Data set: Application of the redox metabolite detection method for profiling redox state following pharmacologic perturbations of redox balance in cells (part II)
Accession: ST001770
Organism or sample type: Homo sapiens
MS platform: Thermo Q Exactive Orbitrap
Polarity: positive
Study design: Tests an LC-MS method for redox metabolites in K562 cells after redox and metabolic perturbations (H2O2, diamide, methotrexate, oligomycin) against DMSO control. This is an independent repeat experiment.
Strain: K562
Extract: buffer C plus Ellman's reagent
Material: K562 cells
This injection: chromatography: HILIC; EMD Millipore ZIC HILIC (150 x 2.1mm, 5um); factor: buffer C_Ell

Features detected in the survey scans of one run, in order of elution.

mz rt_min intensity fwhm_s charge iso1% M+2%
217.104 18.73 6.2e4 13 - - -
125.036 18.77 1.0e5 57 - - -
463.146 18.77 5.5e4 79 - - -
296.050 18.81 1.3e5 13 - - -
256.058 18.81 1.1e5 11 - - -
371.100 18.81 8.1e4 13 - - -
128.948 18.84 9.2e5 15 - - -
316.187 18.84 6.2e5 34 - - -
128.946 18.84 4.2e5 13 - - -
166.975 18.84 3.3e5 36 - - -
582.271 18.84 1.4e5 15 - - -
235.080 18.84 9.8e4 19 - - -
425.286 18.84 8.8e4 13 - - -
128.992 18.88 3.4e5 13 - - -
252.024 18.88 1.4e5 11 - - -
128.936 18.88 1.3e5 11 - - -
128.970 18.88 8.4e4 9 - - -
212.032 18.91 8.4e5 34 - - -
169.949 18.91 2.7e5 26 - - -
572.819 18.91 2.0e5 11 - - -
465.885 18.91 2.0e5 21 - - -
753.744 18.91 1.8e5 17 - - -
297.920 18.91 1.6e5 21 - - -
877.745 18.91 1.5e5 32 - - -
510.850 18.91 1.0e5 15 - - -
822.791 18.95 1.0e6 19 - - -
826.737 18.95 9.2e5 19 - - -
497.855 18.95 8.7e5 19 - - -
466.841 18.95 8.6e5 19 - - -
665.819 18.95 8.0e5 19 - - -
466.855 18.95 7.9e5 19 - - -
605.791 18.95 7.8e5 19 - - -
844.773 18.95 7.6e5 19 - - -
550.837 18.95 7.6e5 19 - - -
634.819 18.95 7.3e5 21 - - -
413.872 18.95 6.7e5 17 - - -
928.756 18.95 6.7e5 19 - - -
718.801 18.95 6.7e5 19 - - -
128.960 18.95 6.6e5 23 - - -
769.809 18.95 5.8e5 15 - - -
